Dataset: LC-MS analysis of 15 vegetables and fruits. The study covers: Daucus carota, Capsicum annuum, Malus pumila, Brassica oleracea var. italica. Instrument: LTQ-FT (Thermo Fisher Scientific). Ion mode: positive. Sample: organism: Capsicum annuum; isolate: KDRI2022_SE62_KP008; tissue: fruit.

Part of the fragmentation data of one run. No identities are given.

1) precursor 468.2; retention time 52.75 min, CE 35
{450.2[100], 306.1[39], 432.3[31], 414.3[11], 288.1[7], 270.2[7], 144.0[6]}

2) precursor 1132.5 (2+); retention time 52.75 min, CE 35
{488.0[100], 824.6[94]}

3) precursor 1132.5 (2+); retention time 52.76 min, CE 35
{523.6[100]}

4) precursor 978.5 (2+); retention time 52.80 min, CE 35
{920.4[100], 949.5[59], 781.4[39], 637.7[35], 957.5[34], 876.5[23], 961.5[21], 468.4[19], 714.3[18], 655.5[11], 796.2[11], 921.2[10], 363.3[10], 639.4[8], 612.0[8], 638.7[7], 1326.6[6], 532.3[5]}

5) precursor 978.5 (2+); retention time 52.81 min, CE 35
{637.2[100], 725.6[80], 934.5[71], 832.6[66], 550.7[41], 738.4[40], 816.3[32], 962.0[28], 960.5[28]}

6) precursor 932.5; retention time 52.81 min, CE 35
{630.3[100], 612.3[19], 468.2[16], 594.4[6], 770.4[6], 628.4[5], 450.3[4], 914.4[4]}

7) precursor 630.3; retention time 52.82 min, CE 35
{613.4[100], 468.2[85], 469.3[71], 612.3[69], 595.3[56], 594.3[41], 450.3[34], 451.2[24], 415.3[22], 414.2[20], 432.2[16], 433.2[12], 306.1[8], 270.1[6], 252.2[4]}

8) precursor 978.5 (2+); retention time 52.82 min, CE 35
{639.5[100], 1112.6[96], 1326.2[83], 935.6[77], 450.6[57], 655.0[45], 824.2[37], 614.4[37], 1511.8[33], 772.8[33], 1436.7[30], 468.2[29], 534.3[29], 802.2[23], 595.3[18], 985.6[16]}

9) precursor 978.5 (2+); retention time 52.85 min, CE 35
{638.1[100], 935.4[65], 1520.6[34], 525.2[19], 934.4[19], 639.7[18], 892.6[18], 830.9[17], 960.3[15], 816.4[10], 542.0[6], 759.4[5]}

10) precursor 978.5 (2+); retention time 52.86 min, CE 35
{638.5[100], 934.4[39], 524.3[28], 568.3[19], 816.7[11], 363.4[11]}

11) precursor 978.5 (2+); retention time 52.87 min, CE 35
{957.2[100], 1317.0[84], 1104.5[78], 816.9[65], 468.6[33], 918.5[24], 1469.3[15], 1510.9[14], 895.5[14], 874.3[13], 1009.1[13], 1472.1[13], 1514.0[12], 467.2[11], 1643.9[10], 800.9[10], 635.3[8], 401.4[6], 639.6[5], 980.1[4]}

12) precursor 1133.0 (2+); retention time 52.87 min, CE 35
{1056.0[100], 811.3[87], 809.6[75]}
